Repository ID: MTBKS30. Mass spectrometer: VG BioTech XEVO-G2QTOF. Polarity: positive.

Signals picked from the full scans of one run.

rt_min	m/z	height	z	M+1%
11.07	207.157	3.0e2	-	-
11.07	142.095	3.0e2	-	-
11.07	268.269	4.6e2	-	-
11.07	315.248	2.9e2	-	-
11.07	255.235	5.2e2	-	-
11.07	202.179	4.9e2	1	24
11.07	207.161	3.6e2	-	-
11.07	236.142	3.5e2	-	-
11.08	100.076	4.2e2	-	-
11.08	590.392	2.9e2	-	-
11.08	124.089	4.2e2	-	-
11.08	225.168	3.1e2	-	-
11.09	268.273	4.2e2	-	-
11.09	459.316	3.7e2	-	-
11.09	200.166	3.7e2	-	-
11.09	611.314	3.6e2	-	-
11.09	297.235	2.9e2	-	-
11.09	271.284	5.6e2	-	-
11.09	377.231	5.4e2	-	-
11.09	254.153	4.7e2	-	-
11.09	293.207	3.0e2	-	-
11.09	136.025	2.8e2	-	-
11.10	623.277	7.3e2	-	-
11.10	153.133	5.2e2	-	-
11.10	235.177	3.8e2	-	-
11.10	200.162	3.3e2	-	-
11.10	354.407	3.0e2	-	-
11.10	289.143	2.9e2	-	-
11.10	284.268	3.2e2	-	-
11.10	623.289	5.1e2	-	-
11.10	187.126	4.6e2	-	-
11.10	611.321	3.8e2	-	-
11.10	255.230	3.4e2	-	-
11.10	295.230	4.0e2	-	-
11.10	170.096	3.7e2	-	-
11.10	226.181	2.9e2	-	-
11.11	247.244	5.4e2	-	-
11.11	251.188	4.2e2	-	-
11.11	254.156	3.6e2	-	-
11.11	149.026	4.3e2	-	-
11.11	377.224	3.2e2	-	-
11.11	391.281	3.4e2	-	-
11.11	155.106	3.0e2	-	-
11.12	136.021	3.8e2	-	-
11.12	297.243	3.7e2	-	-
11.12	254.150	3.4e2	-	-
11.13	338.339	6.9e2	-	-
11.13	371.099	5.4e2	-	-
11.13	130.159	6.3e2	-	-
11.13	207.155	3.6e2	-	-
11.14	240.159	7.4e2	-	-
11.14	207.160	4.7e2	-	-
11.14	236.141	2.8e2	-	-
11.14	315.250	2.9e2	-	-
11.14	279.234	5.3e2	-	-
11.14	189.961	3.5e2	-	-
11.14	184.984	3.4e2	-	-
11.14	622.270	4.5e2	-	-
11.14	293.214	3.4e2	-	-
11.14	235.177	3.2e2	-	-
11.15	235.183	4.0e2	-	-
11.15	153.127	3.5e2	-	-
11.15	153.138	7.2e2	-	-
11.15	279.094	2.9e2	-	-
11.15	620.256	5.7e2	-	-
11.15	200.164	4.6e2	-	-
11.15	225.167	4.5e2	-	-
11.15	207.157	3.8e2	-	-
11.15	112.088	2.8e2	-	-
11.16	251.188	3.3e2	-	-
11.16	338.339	6.8e2	-	-
11.16	143.127	3.7e2	-	-
11.16	354.411	3.3e2	-	-
11.16	621.263	3.8e2	-	-
11.16	235.136	2.9e2	-	-
11.16	124.087	7.0e2	-	-
11.17	240.160	5.9e2	-	-
11.17	279.231	4.2e2	-	-
11.17	391.285	3.1e2	-	-
11.17	191.960	3.0e2	-	-
11.17	267.262	2.9e2	-	-
11.17	171.146	6.1e2	-	-
11.17	200.166	4.8e2	-	-
11.17	295.226	3.2e2	-	-
11.18	256.262	3.6e2	-	-
11.18	235.180	3.3e2	-	-
11.18	170.096	4.7e2	-	-
11.18	338.347	2.9e2	-	-
11.18	153.136	5.2e2	-	-
11.18	236.143	3.7e2	-	-
11.18	293.209	3.5e2	-	-
11.18	235.186	3.3e2	-	-
11.18	297.242	3.0e2	-	-
11.18	142.097	4.5e2	-	-
11.18	225.169	3.8e2	-	-
11.18	631.232	3.5e2	-	-
11.19	202.186	4.3e2	-	-
11.19	245.117	3.8e2	-	-
11.19	281.247	4.8e2	-	-
11.19	225.166	4.6e2	-	-
11.19	595.267	4.1e2	-	-
11.19	112.018	3.4e2	-	-
11.19	270.278	4.4e2	-	-
11.19	112.087	3.2e2	-	-
11.20	202.178	7.7e2	-	-
11.20	282.280	5.4e2	-	-
11.20	235.178	3.2e2	-	-
11.20	235.135	3.0e2	-	-
11.20	200.164	5.1e2	-	-
11.20	236.146	3.7e2	-	-
11.20	184.987	3.6e2	-	-
11.20	279.233	3.5e2	-	-
11.21	283.262	4.5e2	-	-
11.21	565.148	2.8e2	-	-
11.21	335.197	3.2e2	-	-
11.21	270.283	3.8e2	-	-
11.21	143.127	3.4e2	-	-
11.21	391.279	3.3e2	-	-
11.22	501.102	3.5e2	-	-
11.22	251.181	2.9e2	-	-
11.22	236.143	4.1e2	-	-
11.22	254.155	4.6e2	-	-
11.22	207.166	3.2e2	-	-
11.22	100.075	3.9e2	-	-
11.22	295.227	3.0e2	-	-
11.22	198.148	2.9e2	-	-
11.23	245.113	5.0e2	-	-
11.23	187.128	4.0e2	-	-
11.23	281.246	5.4e2	-	-
11.23	499.105	4.3e2	1	32
11.23	251.186	4.4e2	-	-
11.23	153.136	6.7e2	-	-
11.23	149.020	3.7e2	-	-
11.24	184.987	3.3e2	-	-
11.24	525.217	3.3e2	-	-
11.24	349.183	3.0e2	-	-
11.24	254.153	4.5e2	-	-
11.24	338.338	5.6e2	-	-
11.24	130.161	5.3e2	-	-
11.24	289.138	3.7e2	-	-
11.25	170.096	4.8e2	-	-
11.25	367.193	3.0e2	-	-
11.25	235.181	4.3e2	-	-
11.25	593.284	6.9e2	-	-
11.25	279.229	3.0e2	-	-
11.26	226.181	2.8e2	-	-
11.26	112.017	2.9e2	-	-
11.26	245.117	3.7e2	-	-
11.26	367.177	3.1e2	-	-
11.27	200.166	4.6e2	-	-
11.27	149.024	4.3e2	-	-
11.27	525.220	3.0e2	-	-
11.27	100.076	3.3e2	-	-
11.27	207.159	3.3e2	-	-
11.27	245.114	4.3e2	-	-
11.27	251.183	3.3e2	-	-
11.28	143.127	4.5e2	-	-
11.28	271.271	4.2e2	-	-
11.28	187.123	3.0e2	-	-
11.28	182.190	3.1e2	-	-
11.28	525.232	3.0e2	-	-
11.28	136.022	3.5e2	-	-
11.29	225.167	3.9e2	-	-
11.29	184.984	4.0e2	-	-
11.29	525.223	4.2e2	-	-
11.29	184.988	3.1e2	-	-
11.29	422.313	7.5e2	-	-
11.29	200.162	4.1e2	-	-
11.30	130.158	5.7e2	-	-
11.30	254.158	3.4e2	-	-
11.30	236.963	3.0e2	-	-
11.30	289.139	4.1e2	-	-
11.30	170.093	3.1e2	-	-
11.31	385.351	4.6e2	-	-
11.31	271.273	4.0e2	-	-
11.31	279.093	4.7e2	-	-
11.31	129.111	3.2e2	-	-
11.31	207.163	3.2e2	-	-
11.31	525.237	3.0e2	-	-
11.31	283.263	2.8e2	-	-
11.32	351.195	2.9e2	-	-
11.32	240.160	7.7e2	1	27
11.32	423.307	5.0e2	-	-
11.32	149.022	4.6e2	-	-
11.32	112.087	3.2e2	-	-
11.32	235.177	3.0e2	-	-
11.32	184.134	2.9e2	-	-
11.32	289.144	3.9e2	-	-
11.32	349.179	3.4e2	-	-
11.32	170.097	4.3e2	-	-
11.32	295.222	3.1e2	-	-
11.33	149.025	2.9e2	-	-
11.33	525.223	3.3e2	-	-
11.33	200.164	5.1e2	1	12
11.33	245.117	5.1e2	-	-
11.33	354.410	4.7e2	-	-
11.33	225.170	3.2e2	-	-
11.33	189.961	3.1e2	-	-
11.33	142.097	3.4e2	-	-
11.33	283.262	3.0e2	-	-
11.33	112.090	3.0e2	-	-
11.34	610.192	4.2e2	1	40
11.34	100.076	4.1e2	-	-
11.34	565.148	3.7e2	-	-
11.34	234.961	3.7e2	-	-
11.34	225.166	3.6e2	-	-
11.34	367.187	4.3e2	-	-
11.34	207.157	3.5e2	-	-
11.34	153.138	7.8e2	-	-
11.35	525.235	3.1e2	-	-
11.35	339.347	5.7e2	-	-
11.35	335.197	4.5e2	-	-
11.35	184.986	3.0e2	-	-
11.35	339.339	2.9e2	-	-
11.35	171.149	7.7e2	-	-
11.35	610.181	4.6e2	-	-
11.35	245.119	5.7e2	-	-
11.35	143.125	3.7e2	-	-
11.35	234.966	3.1e2	-	-
11.36	254.153	4.6e2	-	-
11.36	631.116	4.0e2	-	-
11.36	130.159	6.1e2	-	-
11.36	235.181	3.1e2	-	-
11.36	112.018	2.8e2	-	-
11.36	610.189	5.8e2	-	-
11.36	349.180	4.0e2	-	-
11.36	225.170	3.7e2	-	-
11.36	191.959	3.6e2	-	-
11.36	158.117	3.4e2	-	-
11.37	207.160	3.0e2	-	-
11.37	279.094	2.9e2	-	-
11.37	611.183	3.0e2	-	-
11.37	367.195	2.9e2	-	-
11.37	631.103	2.9e2	-	-
11.38	240.159	5.5e2	-	-
11.38	236.965	3.4e2	-	-
11.38	100.076	3.0e2	-	-
11.38	367.190	4.7e2	-	-
11.38	236.143	4.7e2	-	-
11.38	631.123	3.1e2	-	-
11.38	422.301	3.8e2	1	26
11.38	645.239	3.4e2	-	-
11.38	240.155	4.5e2	-	-
11.38	225.168	2.9e2	-	-
11.39	351.197	3.3e2	-	-
11.40	646.255	4.7e2	-	-
11.40	365.174	2.9e2	-	-
11.40	610.179	5.7e2	1	60
11.40	245.115	7.3e2	-	-
11.40	335.194	3.6e2	-	-
11.40	339.344	4.9e2	-	-
11.40	631.110	4.8e2	-	-
11.40	646.240	3.2e2	1	60
11.41	289.142	5.1e2	-	-
11.41	384.346	3.1e2	-	-
11.41	525.212	3.0e2	-	-
11.41	240.160	4.8e2	-	-
11.41	349.177	3.6e2	-	-
11.41	354.411	2.9e2	-	-
11.41	100.076	4.6e2	-	-
11.42	609.309	6.8e2	-	-
11.42	631.119	4.2e2	-	-
11.42	136.021	3.8e2	-	-
11.42	609.292	6.0e2	-	-
11.42	171.145	5.1e2	-	-
11.42	202.183	4.5e2	-	-
11.42	422.301	4.3e2	-	-
11.42	234.965	4.6e2	-	-
11.42	349.172	3.1e2	-	-
11.45	525.227	5.0e2	-	-
11.45	236.962	4.2e2	-	-
11.45	143.128	3.4e2	-	-
11.45	112.087	3.1e2	-	-
11.45	281.245	2.8e2	-	-
11.45	349.179	3.6e2	-	-
11.45	200.166	3.3e2	-	-
11.45	225.169	2.8e2	-	-
11.46	353.207	3.0e2	-	-
11.46	236.147	2.9e2	-	-
11.46	365.166	2.9e2	-	-
11.46	279.096	2.8e2	-	-
11.46	534.319	3.0e2	-	-
11.46	354.408	3.1e2	-	-
11.46	282.297	5.7e2	-	-
11.46	235.182	2.9e2	-	-
11.47	240.164	3.4e2	-	-
11.47	279.156	3.8e2	-	-
11.47	335.196	3.6e2	-	-
11.47	245.116	6.4e2	-	-
11.47	512.300	5.4e2	-	-
11.47	130.158	4.2e2	-	-
11.47	490.285	3.5e2	2	85
11.48	430.252	3.7e2	-	-
11.48	236.962	3.6e2	-	-
11.48	349.182	2.9e2	-	-
11.48	431.242	4.8e2	-	-
11.48	607.302	4.5e2	-	-
11.48	986.630	3.5e2	-	-
11.49	610.182	3.0e2	-	-
11.49	202.179	6.1e2	-	-
11.49	354.408	3.5e2	-	-
11.49	167.035	6.4e2	-	-
11.49	501.836	3.5e2	-	-
11.49	351.195	3.3e2	-	-
11.49	897.581	6.8e2	-	-
11.49	920.690	4.0e2	1	31
11.49	349.176	3.2e2	-	-
11.50	898.615	3.2e2	-	-
11.50	985.647	6.4e2	-	-
11.50	319.296	3.1e2	-	-
11.50	337.330	3.2e2	-	-
11.50	898.595	7.5e2	-	-
11.51	279.158	5.6e2	-	-
11.51	371.318	3.9e2	-	-
11.51	436.347	3.8e2	-	-
11.51	512.815	2.9e2	-	-
11.51	289.142	5.4e2	-	-
11.51	985.631	4.2e2	-	-
11.51	876.671	4.0e2	-	-
11.51	832.647	3.8e2	-	-
11.51	986.647	3.2e2	-	-
11.51	490.291	5.3e2	-	-
11.51	512.302	5.5e2	-	-
11.51	240.163	2.9e2	-	-
11.51	721.480	5.5e2	-	-
11.51	832.631	4.3e2	-	-
11.51	479.828	3.0e2	-	-
11.52	338.345	4.3e2	-	-
11.52	335.195	3.6e2	-	-
11.52	899.590	4.1e2	-	-
11.52	490.794	3.9e2	-	-
11.52	338.341	6.1e2	-	-
11.52	349.180	5.0e2	-	-
11.52	898.619	3.8e2	-	-
11.52	899.607	3.7e2	-	-
11.52	335.199	3.2e2	-	-
11.52	941.600	7.4e2	-	-
11.52	941.648	5.1e2	-	-
11.52	170.099	3.3e2	-	-
11.53	490.293	7.1e2	-	-
11.53	245.115	6.6e2	-	-
11.53	430.236	6.5e2	-	-
11.53	832.641	3.3e2	1	70
11.53	468.272	2.9e2	-	-
11.53	876.663	4.3e2	-	-
11.53	409.270	4.1e2	-	-
11.53	525.226	3.8e2	-	-
11.53	744.580	4.8e2	-	-
11.53	631.118	4.0e2	-	-
11.53	282.302	3.9e2	-	-
11.53	722.497	6.3e2	-	-
11.53	656.535	3.8e2	-	-
11.53	367.195	3.1e2	-	-
11.54	512.302	6.6e2	-	-
11.54	810.557	4.6e2	-	-
11.54	200.165	3.6e2	-	-
11.54	349.177	4.6e2	-	-
11.54	788.598	3.4e2	-	-
11.54	700.560	6.2e2	-	-
11.54	722.478	4.5e2	-	-
11.54	679.452	3.2e2	-	-
11.54	282.287	3.0e2	-	-
11.54	236.142	4.1e2	-	-
11.54	187.129	3.5e2	-	-
11.54	202.177	4.8e2	-	-
11.54	236.962	3.0e2	-	-
11.54	501.841	2.9e2	-	-
11.55	656.542	6.7e2	-	-
11.55	678.478	4.4e2	-	-
11.55	335.197	4.2e2	-	-
11.55	245.111	7.0e2	-	-
11.55	289.137	4.8e2	-	-
11.55	832.626	2.8e2	-	-
11.55	810.543	6.2e2	-	-
11.55	254.155	4.4e2	-	-
11.55	111.020	3.9e2	-	-
11.55	240.160	3.2e2	-	-
11.55	809.556	7.6e2	-	-
11.55	656.528	6.8e2	1	39
11.55	942.629	4.5e2	-	-
11.55	391.295	3.2e2	-	-
11.56	766.519	7.2e2	1	42
11.56	338.346	4.2e2	-	-
11.56	744.608	3.4e2	-	-
11.56	656.511	2.9e2	-	-
11.56	985.651	2.8e2	-	-
11.56	634.438	6.3e2	1	53
11.56	788.610	3.7e2	-	-
11.57	785.475	3.3e2	-	-
11.57	657.537	3.2e2	1	38
11.57	153.139	6.7e2	-	-
11.57	254.152	4.2e2	-	-
11.57	335.201	3.3e2	-	-
11.57	723.492	3.3e2	-	-
11.57	767.512	3.2e2	-	-
11.57	941.649	3.1e2	-	-
11.57	634.460	2.9e2	-	-
11.57	722.500	6.2e2	-	-
11.57	392.287	3.0e2	-	-
11.57	480.421	3.5e2	-	-
